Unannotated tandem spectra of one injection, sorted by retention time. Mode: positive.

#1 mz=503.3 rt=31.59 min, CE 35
237.1; 8 / 241.2; 7 / 242.0; 11 / 254.3; 18 / 255.1; 25 / 256.1; 12 / 292.2; 11 / 293.1; 13 / 298.1; 22 / 299.1; 26 / 302.0; 10 / 308.8; 8 / 310.0; 72 / 311.0; 100 / 316.1; 35 / 317.1; 64 / 328.1; 8 / 373.0; 11 / 374.1; 8 / 402.3; 9 / 416.2; 10 / 417.3; 27

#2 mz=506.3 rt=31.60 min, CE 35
224.0; 8 / 237.0; 5 / 238.2; 5 / 242.0; 10 / 255.0; 17 / 256.1; 13 / 292.5; 8 / 293.2; 8 / 299.1; 28 / 300.2; 7 / 302.1; 8 / 310.0; 28 / 311.0; 100 / 311.9; 16 / 316.2; 9 / 317.1; 51 / 318.2; 10 / 352.1; 7 / 373.4; 5 / 374.1; 6 / 402.3; 5 / 417.2; 24

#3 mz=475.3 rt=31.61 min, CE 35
204.9; 23 / 237.2; 30 / 238.1; 31 / 254.0; 18 / 255.1; 48 / 256.0; 46 / 289.1; 27 / 290.2; 14 / 309.1; 51 / 310.0; 75 / 310.9; 62 / 312.0; 18 / 333.2; 33 / 334.1; 36 / 350.5; 26 / 351.1; 88 / 352.1; 99 / 353.2; 15 / 367.9; 20 / 368.9; 100 / 369.9; 93 / 403.0; 14

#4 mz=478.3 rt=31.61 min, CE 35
205.0; 15 / 238.1; 12 / 239.1; 41 / 256.0; 32 / 257.1; 42 / 289.1; 8 / 290.2; 44 / 293.1; 9 / 310.0; 11 / 311.1; 56 / 312.0; 59 / 317.2; 20 / 334.2; 19 / 335.1; 45 / 346.2; 15 / 352.1; 43 / 353.1; 100 / 369.8; 40 / 370.9; 99 / 390.2; 9 / 420.4; 24 / 460.9; 10

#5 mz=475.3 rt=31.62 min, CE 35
146.3; 5 / 203.1; 5 / 204.9; 7 / 236.2; 5 / 237.1; 33 / 254.0; 15 / 255.0; 45 / 288.1; 18 / 291.1; 6 / 309.1; 47 / 310.0; 48 / 315.3; 11 / 332.1; 7 / 333.1; 37 / 351.0; 100 / 368.2; 24 / 368.9; 72 / 384.5; 8 / 388.2; 9 / 403.0; 6 / 457.8; 7 / 458.7; 6

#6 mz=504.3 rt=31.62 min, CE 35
225.2; 10 / 238.1; 8 / 243.0; 12 / 254.4; 8 / 255.0; 18 / 256.1; 28 / 257.1; 9 / 293.0; 15 / 294.0; 16 / 299.1; 33 / 300.2; 23 / 301.8; 10 / 302.8; 10 / 310.3; 34 / 311.1; 98 / 311.9; 100 / 316.2; 8 / 317.2; 56 / 318.2; 51 / 374.2; 15 / 417.1; 22 / 418.3; 21

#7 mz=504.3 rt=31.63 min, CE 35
146.0; 6 / 147.1; 6 / 237.1; 7 / 241.9; 8 / 254.0; 10 / 255.0; 29 / 256.2; 9 / 292.0; 8 / 293.0; 12 / 298.3; 14 / 299.2; 29 / 301.2; 6 / 302.1; 6 / 309.2; 10 / 310.1; 40 / 311.0; 100 / 316.1; 17 / 317.1; 63 / 373.1; 6 / 402.2; 7 / 416.4; 9 / 417.3; 24

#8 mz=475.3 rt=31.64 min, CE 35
205.0; 20 / 237.1; 29 / 238.2; 31 / 254.2; 15 / 255.0; 43 / 256.0; 43 / 288.1; 12 / 289.2; 24 / 290.2; 16 / 309.0; 30 / 310.0; 73 / 311.0; 61 / 316.3; 14 / 333.1; 38 / 334.1; 40 / 351.1; 91 / 352.1; 90 / 368.1; 20 / 368.9; 100 / 369.9; 96 / 370.9; 13 / 402.9; 12

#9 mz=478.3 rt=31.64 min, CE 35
205.0; 14 / 238.2; 16 / 239.2; 34 / 255.8; 43 / 257.0; 49 / 289.3; 15 / 290.1; 51 / 310.3; 21 / 311.1; 45 / 312.0; 69 / 317.2; 13 / 334.3; 24 / 335.2; 42 / 346.3; 15 / 352.2; 32 / 353.1; 100 / 370.1; 50 / 371.0; 87 / 387.0; 11 / 390.1; 13 / 405.0; 12 / 420.3; 25

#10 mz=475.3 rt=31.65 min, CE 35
205.0; 10 / 236.2; 8 / 237.2; 34 / 253.0; 7 / 254.0; 19 / 255.1; 46 / 288.1; 22 / 291.1; 6 / 308.2; 6 / 309.3; 50 / 310.1; 44 / 315.1; 12 / 327.1; 6 / 332.1; 9 / 333.1; 44 / 350.2; 25 / 351.1; 100 / 368.0; 25 / 368.9; 71 / 385.1; 7 / 402.8; 8 / 418.2; 6

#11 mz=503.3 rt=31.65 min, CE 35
146.2; 8 / 224.1; 8 / 241.0; 6 / 242.0; 9 / 254.0; 15 / 255.0; 28 / 256.1; 8 / 291.6; 9 / 293.0; 7 / 298.1; 23 / 299.2; 34 / 300.9; 6 / 301.7; 6 / 309.1; 25 / 310.0; 72 / 311.0; 100 / 315.4; 7 / 316.1; 30 / 317.1; 62 / 373.2; 6 / 416.3; 14 / 417.3; 26

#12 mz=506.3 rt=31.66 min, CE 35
224.1; 7 / 225.0; 5 / 242.0; 8 / 243.0; 7 / 254.0; 5 / 254.9; 21 / 256.0; 11 / 292.4; 7 / 293.0; 13 / 299.0; 42 / 301.7; 10 / 310.2; 47 / 311.0; 100 / 311.9; 14 / 317.0; 64 / 318.1; 10 / 328.1; 5 / 370.1; 5 / 373.1; 7 / 374.0; 9 / 402.3; 6 / 417.2; 34

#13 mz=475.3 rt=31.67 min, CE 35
205.0; 17 / 237.1; 26 / 238.1; 25 / 254.2; 20 / 255.0; 53 / 256.1; 40 / 288.2; 17 / 289.2; 23 / 290.2; 12 / 309.2; 41 / 310.1; 73 / 311.0; 66 / 332.9; 34 / 334.0; 53 / 350.3; 18 / 351.2; 98 / 352.2; 100 / 368.3; 25 / 369.0; 86 / 369.9; 95 / 370.9; 14 / 385.0; 14

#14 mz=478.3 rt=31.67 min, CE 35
205.0; 14 / 221.0; 7 / 238.4; 12 / 239.1; 33 / 255.2; 9 / 256.0; 21 / 257.1; 53 / 290.2; 56 / 310.4; 20 / 311.2; 34 / 311.9; 71 / 317.3; 12 / 334.1; 10 / 335.0; 54 / 346.2; 16 / 352.4; 35 / 353.1; 100 / 370.3; 55 / 371.1; 75 / 390.3; 10 / 420.3; 29 / 460.5; 8

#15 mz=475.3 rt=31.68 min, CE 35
205.0; 15 / 206.3; 6 / 219.1; 5 / 236.4; 12 / 237.1; 31 / 254.1; 20 / 255.1; 61 / 288.2; 21 / 289.0; 5 / 291.0; 13 / 309.3; 51 / 310.0; 47 / 315.3; 16 / 326.6; 6 / 333.1; 67 / 350.6; 40 / 351.3; 89 / 368.2; 45 / 369.0; 100 / 388.0; 5 / 403.1; 8 / 458.5; 17

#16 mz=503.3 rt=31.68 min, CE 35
224.1; 9 / 237.0; 9 / 242.0; 17 / 254.0; 23 / 254.9; 27 / 256.1; 13 / 291.8; 15 / 292.9; 9 / 298.1; 27 / 299.2; 36 / 301.0; 13 / 309.2; 16 / 310.0; 90 / 310.9; 100 / 316.0; 57 / 317.1; 57 / 327.1; 8 / 372.9; 8 / 401.4; 7 / 402.5; 9 / 416.1; 15 / 417.3; 32

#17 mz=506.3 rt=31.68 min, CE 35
242.0; 10 / 243.0; 8 / 254.9; 23 / 256.0; 15 / 293.0; 12 / 299.2; 33 / 300.1; 13 / 301.4; 8 / 302.2; 6 / 310.3; 46 / 311.0; 100 / 312.0; 26 / 316.2; 11 / 317.1; 59 / 318.1; 25 / 328.4; 9 / 352.2; 5 / 373.1; 12 / 374.2; 9 / 402.3; 5 / 417.1; 31 / 418.2; 7

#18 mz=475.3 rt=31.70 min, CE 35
205.1; 15 / 237.1; 24 / 238.1; 36 / 254.1; 15 / 255.1; 64 / 256.0; 38 / 288.2; 16 / 289.1; 28 / 290.2; 15 / 309.2; 50 / 310.0; 73 / 311.0; 80 / 316.2; 13 / 333.1; 31 / 334.1; 44 / 350.2; 20 / 351.2; 100 / 352.1; 97 / 368.1; 22 / 369.0; 92 / 369.9; 97 / 403.0; 15

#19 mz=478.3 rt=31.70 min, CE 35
238.4; 16 / 239.2; 27 / 254.8; 12 / 256.0; 30 / 257.1; 52 / 289.2; 14 / 290.2; 52 / 310.3; 21 / 311.2; 62 / 312.0; 53 / 317.3; 14 / 334.6; 25 / 335.3; 39 / 346.2; 16 / 352.3; 59 / 353.3; 90 / 369.4; 26 / 370.1; 31 / 370.9; 100 / 390.3; 19 / 405.1; 12 / 420.3; 28

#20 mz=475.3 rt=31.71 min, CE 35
204.8; 8 / 206.1; 4 / 236.5; 12 / 237.1; 18 / 253.2; 6 / 254.1; 12 / 255.0; 42 / 288.1; 16 / 309.2; 29 / 310.0; 43 / 315.3; 9 / 327.1; 8 / 332.5; 7 / 333.2; 34 / 351.0; 100 / 368.1; 16 / 369.0; 83 / 385.0; 6 / 402.9; 6 / 413.2; 4 / 440.9; 7 / 458.8; 7

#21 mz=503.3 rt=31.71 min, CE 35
224.1; 9 / 238.2; 9 / 241.9; 10 / 254.0; 14 / 255.1; 30 / 292.0; 11 / 293.0; 12 / 298.0; 24 / 299.1; 33 / 301.0; 11 / 302.0; 9 / 309.0; 24 / 310.0; 90 / 311.0; 100 / 316.1; 35 / 317.1; 81 / 373.2; 13 / 374.2; 9 / 402.3; 14 / 416.1; 15 / 417.1; 36 / 460.3; 9

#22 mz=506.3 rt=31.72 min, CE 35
225.2; 8 / 237.1; 7 / 242.1; 11 / 254.3; 7 / 255.1; 17 / 256.0; 22 / 292.9; 10 / 294.0; 6 / 299.1; 37 / 300.1; 16 / 310.2; 34 / 311.0; 100 / 312.0; 50 / 317.0; 65 / 318.2; 47 / 319.4; 9 / 329.1; 9 / 374.3; 12 / 402.4; 9 / 403.4; 12 / 417.2; 19 / 418.3; 17

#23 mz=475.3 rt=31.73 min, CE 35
205.0; 19 / 237.1; 29 / 238.0; 27 / 254.3; 23 / 255.1; 40 / 256.1; 44 / 289.2; 24 / 290.2; 15 / 309.2; 35 / 310.1; 70 / 310.9; 53 / 333.2; 30 / 334.1; 44 / 350.0; 17 / 351.1; 79 / 352.1; 100 / 368.3; 39 / 369.0; 82 / 369.9; 88 / 385.1; 12 / 403.1; 14 / 419.3; 13

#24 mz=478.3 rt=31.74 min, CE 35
205.0; 12 / 238.2; 14 / 239.2; 25 / 255.3; 10 / 256.1; 32 / 257.0; 36 / 290.1; 63 / 310.2; 12 / 311.2; 47 / 312.1; 60 / 317.3; 14 / 334.4; 13 / 335.2; 51 / 346.1; 15 / 352.1; 40 / 353.0; 100 / 370.1; 41 / 370.9; 80 / 386.9; 11 / 390.1; 16 / 420.3; 32 / 460.4; 12

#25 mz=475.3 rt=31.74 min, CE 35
205.1; 9 / 236.1; 11 / 237.2; 32 / 253.5; 10 / 254.2; 15 / 255.1; 46 / 288.2; 23 / 291.1; 7 / 309.2; 39 / 310.1; 50 / 315.3; 12 / 327.1; 8 / 332.4; 12 / 333.2; 38 / 351.0; 100 / 367.5; 9 / 368.2; 15 / 368.9; 81 / 388.1; 8 / 402.9; 11 / 413.2; 9 / 458.6; 17

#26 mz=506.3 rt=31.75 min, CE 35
225.1; 13 / 242.9; 13 / 255.1; 20 / 256.0; 23 / 257.2; 11 / 292.9; 11 / 294.0; 23 / 299.1; 30 / 300.1; 24 / 310.2; 19 / 311.0; 83 / 312.0; 100 / 317.1; 58 / 318.2; 99 / 319.2; 17 / 374.4; 14 / 403.3; 28 / 417.1; 19 / 418.3; 33 / 460.3; 20 / 461.3; 16 / 488.5; 13

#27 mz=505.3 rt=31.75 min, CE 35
253.7; 16 / 255.1; 25 / 256.2; 15 / 292.1; 13 / 298.2; 22 / 299.2; 29 / 302.1; 12 / 309.1; 20 / 310.0; 67 / 310.9; 100 / 316.1; 29 / 317.2; 100 / 318.2; 16 / 319.4; 11 / 328.0; 15 / 355.3; 13 / 373.1; 25 / 374.2; 14 / 402.2; 44 / 416.2; 23 / 417.2; 34 / 459.3; 19

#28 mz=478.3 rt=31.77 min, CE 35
205.0; 18 / 238.2; 30 / 239.1; 19 / 255.0; 18 / 256.1; 52 / 257.2; 28 / 289.2; 18 / 290.2; 39 / 310.3; 43 / 311.1; 65 / 312.1; 38 / 334.1; 33 / 335.1; 36 / 351.4; 22 / 352.1; 89 / 353.1; 84 / 369.1; 27 / 369.9; 100 / 370.9; 70 / 403.7; 14 / 420.2; 21 / 459.6; 17

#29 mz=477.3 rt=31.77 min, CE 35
204.8; 17 / 237.0; 9 / 238.1; 35 / 254.0; 8 / 255.0; 26 / 256.0; 63 / 289.0; 36 / 310.2; 60 / 310.9; 58 / 316.2; 16 / 328.1; 11 / 332.9; 8 / 334.2; 60 / 351.4; 43 / 352.2; 88 / 368.9; 30 / 369.8; 100 / 386.0; 8 / 389.1; 11 / 414.2; 9 / 419.3; 17 / 459.4; 11

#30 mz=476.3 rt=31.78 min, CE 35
205.1; 10 / 237.0; 48 / 254.1; 15 / 255.1; 60 / 288.2; 20 / 309.0; 40 / 309.9; 73 / 315.3; 13 / 333.1; 57 / 339.5; 11 / 344.3; 11 / 350.6; 31 / 351.2; 100 / 368.1; 31 / 369.0; 82 / 385.0; 10 / 388.2; 10 / 391.1; 13 / 413.2; 32 / 431.1; 19 / 457.6; 15 / 458.3; 25

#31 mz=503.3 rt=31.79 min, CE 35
255.0; 13 / 256.0; 24 / 285.0; 9 / 293.2; 18 / 298.2; 11 / 299.3; 37 / 310.1; 22 / 310.9; 100 / 316.0; 36 / 317.1; 89 / 318.3; 36 / 319.4; 8 / 328.1; 16 / 355.5; 11 / 373.1; 19 / 402.3; 26 / 417.2; 43 / 442.1; 18 / 458.9; 16 / 460.4; 20 / 487.3; 26 / 488.3; 8

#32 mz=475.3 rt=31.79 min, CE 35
205.3; 14 / 235.5; 22 / 236.2; 19 / 253.1; 15 / 254.1; 60 / 308.3; 22 / 309.0; 54 / 314.2; 14 / 317.3; 10 / 326.0; 14 / 332.2; 43 / 350.0; 100 / 367.9; 98 / 383.5; 14 / 390.5; 9 / 401.8; 11 / 411.3; 9 / 412.5; 11 / 428.8; 16 / 429.6; 11 / 430.4; 16 / 457.2; 47

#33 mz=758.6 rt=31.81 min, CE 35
496.4; 6 / 502.5; 6 / 525.3; 5 / 599.5; 100 / 600.5; 43 / 601.5; 9 / 667.0; 5 / 672.6; 5 / 687.5; 8 / 695.0; 6 / 697.6; 8 / 711.3; 11 / 712.3; 16 / 713.4; 35 / 714.6; 16 / 715.4; 5 / 721.6; 4 / 722.9; 9 / 735.1; 6 / 738.7; 11 / 740.2; 31 / 741.3; 11

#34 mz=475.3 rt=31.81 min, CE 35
204.9; 11 / 207.1; 7 / 237.3; 12 / 238.0; 29 / 255.0; 12 / 256.0; 32 / 289.1; 30 / 307.5; 6 / 310.3; 39 / 310.9; 65 / 316.1; 6 / 327.7; 8 / 333.9; 41 / 345.2; 8 / 351.4; 14 / 352.2; 100 / 369.8; 93 / 403.9; 11 / 414.4; 8 / 419.5; 9 / 432.2; 25 / 459.3; 29

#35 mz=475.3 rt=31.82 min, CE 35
237.0; 41 / 254.0; 10 / 255.1; 41 / 271.6; 11 / 288.2; 22 / 289.3; 13 / 309.1; 20 / 309.9; 48 / 310.9; 8 / 333.1; 46 / 351.0; 100 / 368.2; 10 / 368.9; 65 / 385.1; 14 / 388.1; 11 / 391.1; 19 / 395.0; 24 / 413.2; 29 / 431.4; 12 / 440.4; 10 / 458.3; 37 / 459.1; 13

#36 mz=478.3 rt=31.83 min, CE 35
239.1; 32 / 256.7; 54 / 290.1; 45 / 311.3; 69 / 312.1; 27 / 316.3; 10 / 317.2; 19 / 335.1; 45 / 346.2; 14 / 353.1; 100 / 370.1; 25 / 370.9; 60 / 397.4; 24 / 404.2; 10 / 415.1; 25 / 420.2; 36 / 432.2; 13 / 433.3; 23 / 434.5; 11 / 442.0; 11 / 455.4; 8 / 460.2; 51

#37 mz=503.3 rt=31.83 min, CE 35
267.2; 17 / 299.1; 24 / 310.1; 47 / 311.0; 91 / 316.3; 18 / 317.1; 100 / 318.3; 29 / 328.1; 19 / 372.8; 20 / 402.2; 30 / 407.9; 29 / 416.6; 29 / 417.3; 29 / 437.3; 21 / 442.3; 25 / 447.3; 16 / 459.2; 56 / 460.3; 60 / 461.2; 21 / 486.6; 18 / 487.4; 54 / 488.3; 19

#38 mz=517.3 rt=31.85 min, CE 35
199.2; 19 / 216.9; 100 / 236.2; 18 / 237.1; 43 / 238.1; 44 / 239.2; 19 / 254.0; 15 / 255.0; 28 / 256.1; 29 / 365.1; 35 / 366.1; 31 / 382.9; 16 / 388.3; 19 / 389.3; 18 / 452.0; 26 / 453.1; 42 / 453.9; 30 / 454.9; 18 / 470.3; 26 / 471.3; 70 / 472.2; 75 / 473.3; 29

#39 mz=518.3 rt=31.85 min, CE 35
199.2; 19 / 216.9; 98 / 238.0; 100 / 239.1; 54 / 255.4; 20 / 256.1; 34 / 257.1; 34 / 348.1; 17 / 349.1; 18 / 365.4; 12 / 366.2; 55 / 367.2; 40 / 383.9; 19 / 384.8; 13 / 389.4; 21 / 436.2; 11 / 436.9; 11 / 453.9; 72 / 454.9; 41 / 471.6; 15 / 472.4; 68 / 473.2; 73

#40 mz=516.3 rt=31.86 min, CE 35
199.0; 15 / 216.9; 70 / 218.1; 11 / 236.0; 25 / 237.1; 56 / 253.9; 22 / 255.0; 36 / 346.0; 8 / 347.3; 10 / 364.2; 26 / 365.1; 42 / 381.8; 10 / 382.9; 11 / 387.3; 15 / 388.3; 21 / 389.3; 9 / 435.0; 12 / 452.0; 24 / 453.0; 29 / 470.5; 37 / 471.2; 100 / 472.3; 24

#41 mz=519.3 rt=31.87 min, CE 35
199.1; 16 / 216.8; 100 / 218.0; 16 / 221.2; 12 / 238.1; 22 / 239.1; 73 / 240.2; 38 / 256.2; 15 / 257.1; 48 / 258.1; 23 / 349.1; 18 / 350.2; 9 / 366.4; 13 / 367.2; 48 / 368.2; 29 / 384.9; 17 / 385.9; 10 / 436.7; 21 / 454.9; 66 / 456.1; 33 / 473.1; 59 / 474.1; 27

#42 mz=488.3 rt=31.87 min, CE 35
216.9; 14 / 217.9; 5 / 238.3; 3 / 239.1; 3 / 257.1; 5 / 343.0; 4 / 357.3; 3 / 367.2; 4 / 384.8; 12 / 401.4; 3 / 402.2; 6 / 404.4; 3 / 426.5; 5 / 427.3; 5 / 436.9; 8 / 444.3; 12 / 445.3; 51 / 446.4; 26 / 454.4; 30 / 455.1; 64 / 471.7; 28 / 472.8; 100

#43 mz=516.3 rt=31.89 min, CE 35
199.1; 14 / 216.9; 100 / 237.0; 21 / 238.2; 54 / 239.1; 36 / 255.1; 11 / 256.0; 27 / 257.0; 27 / 365.2; 12 / 366.1; 40 / 367.1; 28 / 384.0; 14 / 389.4; 13 / 436.1; 10 / 437.0; 10 / 452.9; 24 / 454.0; 39 / 455.0; 32 / 471.1; 13 / 471.7; 13 / 472.3; 50 / 473.2; 57

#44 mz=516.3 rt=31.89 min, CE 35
199.2; 19 / 216.9; 96 / 217.9; 9 / 236.9; 62 / 238.0; 59 / 255.0; 33 / 256.0; 39 / 347.1; 12 / 348.1; 15 / 364.6; 14 / 365.2; 28 / 366.2; 42 / 382.9; 17 / 383.9; 11 / 388.2; 24 / 389.3; 9 / 434.9; 12 / 452.9; 46 / 454.0; 42 / 471.2; 65 / 472.2; 100 / 473.3; 11

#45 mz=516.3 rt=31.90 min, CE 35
199.1; 17 / 216.3; 9 / 216.9; 67 / 218.1; 9 / 236.2; 43 / 237.1; 46 / 253.9; 20 / 255.0; 41 / 347.1; 16 / 364.3; 24 / 365.2; 45 / 382.1; 8 / 382.9; 15 / 387.4; 12 / 388.3; 9 / 434.5; 16 / 435.2; 9 / 452.0; 20 / 452.9; 47 / 470.2; 37 / 471.3; 100 / 472.3; 20

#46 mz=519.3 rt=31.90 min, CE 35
199.2; 27 / 216.9; 100 / 217.9; 18 / 238.2; 23 / 239.1; 80 / 240.1; 33 / 256.4; 26 / 257.1; 39 / 258.1; 24 / 349.1; 28 / 366.7; 26 / 367.3; 55 / 368.3; 22 / 385.0; 21 / 436.9; 15 / 454.3; 16 / 455.0; 67 / 456.1; 23 / 472.7; 23 / 473.4; 56 / 474.4; 19 / 501.1; 10

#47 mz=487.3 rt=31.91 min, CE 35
217.1; 7 / 238.0; 4 / 255.4; 3 / 256.3; 3 / 366.1; 6 / 383.3; 3 / 384.0; 10 / 401.4; 4 / 402.5; 3 / 425.3; 3 / 435.8; 6 / 443.2; 4 / 444.3; 21 / 445.3; 14 / 446.4; 2 / 452.7; 5 / 453.4; 5 / 454.0; 71 / 470.0; 3 / 471.0; 15 / 471.9; 100

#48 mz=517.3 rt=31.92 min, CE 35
199.2; 18 / 216.9; 100 / 236.2; 20 / 237.1; 38 / 238.0; 41 / 239.0; 11 / 253.9; 17 / 255.0; 29 / 256.0; 28 / 364.1; 18 / 365.1; 32 / 366.1; 31 / 384.0; 12 / 388.3; 15 / 389.4; 15 / 452.0; 20 / 453.0; 44 / 453.9; 28 / 470.0; 25 / 471.1; 90 / 472.2; 86 / 473.2; 29

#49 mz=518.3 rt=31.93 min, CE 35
199.1; 26 / 216.9; 100 / 218.1; 11 / 237.9; 78 / 239.0; 48 / 255.2; 8 / 256.1; 45 / 257.2; 30 / 348.1; 14 / 349.1; 12 / 366.1; 37 / 367.1; 46 / 384.0; 23 / 385.0; 9 / 389.4; 14 / 436.1; 15 / 437.2; 11 / 453.4; 16 / 454.0; 53 / 454.9; 39 / 472.1; 65 / 473.3; 85

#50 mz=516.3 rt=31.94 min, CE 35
199.1; 12 / 216.9; 48 / 218.1; 6 / 236.0; 24 / 237.2; 50 / 254.2; 15 / 255.0; 26 / 329.2; 6 / 347.0; 14 / 364.2; 19 / 365.3; 26 / 381.8; 7 / 382.9; 11 / 387.4; 9 / 388.3; 11 / 389.4; 8 / 435.0; 16 / 451.9; 15 / 452.9; 33 / 469.6; 5 / 471.1; 100 / 472.3; 16

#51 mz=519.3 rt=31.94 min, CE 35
199.1; 27 / 216.9; 100 / 217.9; 16 / 220.9; 11 / 238.2; 26 / 239.0; 71 / 240.1; 46 / 256.1; 11 / 257.1; 54 / 258.1; 23 / 349.0; 9 / 366.3; 9 / 367.1; 63 / 368.1; 41 / 384.8; 22 / 385.8; 16 / 437.0; 24 / 438.1; 11 / 454.8; 81 / 456.0; 40 / 473.2; 41 / 474.2; 31

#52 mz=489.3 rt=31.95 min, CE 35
217.0; 12 / 238.0; 8 / 256.1; 5 / 365.1; 2 / 366.0; 8 / 382.3; 2 / 383.4; 4 / 384.1; 11 / 391.2; 2 / 401.4; 4 / 402.4; 2 / 425.0; 4 / 426.2; 4 / 435.9; 10 / 443.3; 6 / 444.4; 17 / 445.4; 13 / 453.3; 16 / 454.1; 69 / 470.4; 8 / 471.1; 5 / 471.8; 100

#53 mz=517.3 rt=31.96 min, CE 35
199.2; 24 / 216.9; 99 / 236.2; 27 / 237.1; 44 / 238.1; 59 / 239.1; 21 / 254.2; 16 / 255.1; 27 / 256.0; 26 / 364.1; 18 / 365.2; 40 / 366.1; 25 / 389.3; 20 / 435.2; 21 / 452.4; 45 / 453.1; 31 / 453.9; 39 / 470.1; 32 / 471.2; 100 / 472.2; 94 / 473.2; 35 / 499.3; 20

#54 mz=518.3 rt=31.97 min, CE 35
199.2; 19 / 216.9; 100 / 218.0; 13 / 237.3; 19 / 238.1; 49 / 239.1; 68 / 256.0; 28 / 257.1; 41 / 349.1; 24 / 366.0; 32 / 367.1; 52 / 369.3; 11 / 383.7; 16 / 384.9; 19 / 389.4; 21 / 436.3; 16 / 437.3; 19 / 453.9; 37 / 455.0; 42 / 472.2; 30 / 473.2; 99 / 500.4; 19

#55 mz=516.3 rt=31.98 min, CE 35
199.2; 11 / 216.9; 59 / 236.2; 19 / 237.2; 45 / 253.9; 10 / 254.9; 29 / 347.3; 9 / 364.2; 10 / 365.2; 37 / 382.9; 11 / 387.3; 14 / 388.4; 12 / 389.3; 11 / 434.5; 8 / 435.3; 24 / 451.9; 11 / 452.9; 48 / 469.5; 10 / 470.6; 12 / 471.3; 100 / 472.3; 17 / 498.4; 13

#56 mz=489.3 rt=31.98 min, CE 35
217.0; 13 / 218.1; 5 / 237.0; 5 / 238.0; 11 / 256.2; 9 / 324.9; 4 / 329.4; 5 / 366.4; 5 / 383.7; 28 / 384.4; 7 / 404.2; 5 / 415.4; 7 / 426.0; 13 / 435.8; 12 / 443.2; 12 / 444.3; 18 / 445.3; 13 / 453.9; 100 / 470.8; 12 / 471.4; 71 / 472.1; 71 / 473.4; 7

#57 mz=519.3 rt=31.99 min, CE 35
199.1; 15 / 216.9; 90 / 217.9; 15 / 238.1; 24 / 239.0; 52 / 240.0; 82 / 257.0; 24 / 258.0; 69 / 282.3; 13 / 349.7; 14 / 367.2; 28 / 368.2; 57 / 369.3; 33 / 390.5; 16 / 437.8; 31 / 451.0; 18 / 455.0; 57 / 456.1; 100 / 473.1; 33 / 473.7; 32 / 474.3; 43 / 501.3; 47

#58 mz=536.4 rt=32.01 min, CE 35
169.1; 45 / 216.7; 31 / 223.2; 45 / 244.2; 55 / 245.2; 69 / 274.9; 33 / 312.8; 30 / 322.8; 56 / 432.4; 30 / 439.0; 40 / 455.1; 100 / 473.4; 63 / 477.5; 39 / 478.3; 33 / 490.3; 55 / 491.3; 96 / 492.1; 30 / 500.4; 80 / 501.2; 39 / 518.2; 83 / 518.9; 29 / 522.4; 28

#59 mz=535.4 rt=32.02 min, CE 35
217.0; 15 / 222.3; 20 / 243.9; 28 / 265.1; 12 / 322.6; 31 / 368.5; 13 / 399.3; 11 / 403.3; 11 / 428.3; 15 / 431.3; 26 / 437.5; 12 / 451.6; 24 / 472.1; 13 / 477.3; 11 / 489.5; 100 / 490.4; 27 / 491.4; 12 / 499.5; 24 / 503.2; 14 / 517.2; 88 / 518.0; 18 / 526.4; 13

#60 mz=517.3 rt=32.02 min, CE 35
199.2; 13 / 216.8; 41 / 220.1; 7 / 237.9; 40 / 255.1; 11 / 256.0; 17 / 289.4; 7 / 366.0; 20 / 388.6; 14 / 389.5; 9 / 435.2; 12 / 436.2; 22 / 449.2; 9 / 453.3; 17 / 454.0; 30 / 470.8; 21 / 472.1; 100 / 473.3; 13 / 481.3; 7 / 485.1; 9 / 499.4; 33 / 507.8; 7

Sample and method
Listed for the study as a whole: Medicago truncatula, blank sample
MS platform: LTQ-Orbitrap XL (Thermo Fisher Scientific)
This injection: tissue: shoot; cultivar: Jemalong A17; treatment: 13C-labeled; organism: Medicago truncatula
Study: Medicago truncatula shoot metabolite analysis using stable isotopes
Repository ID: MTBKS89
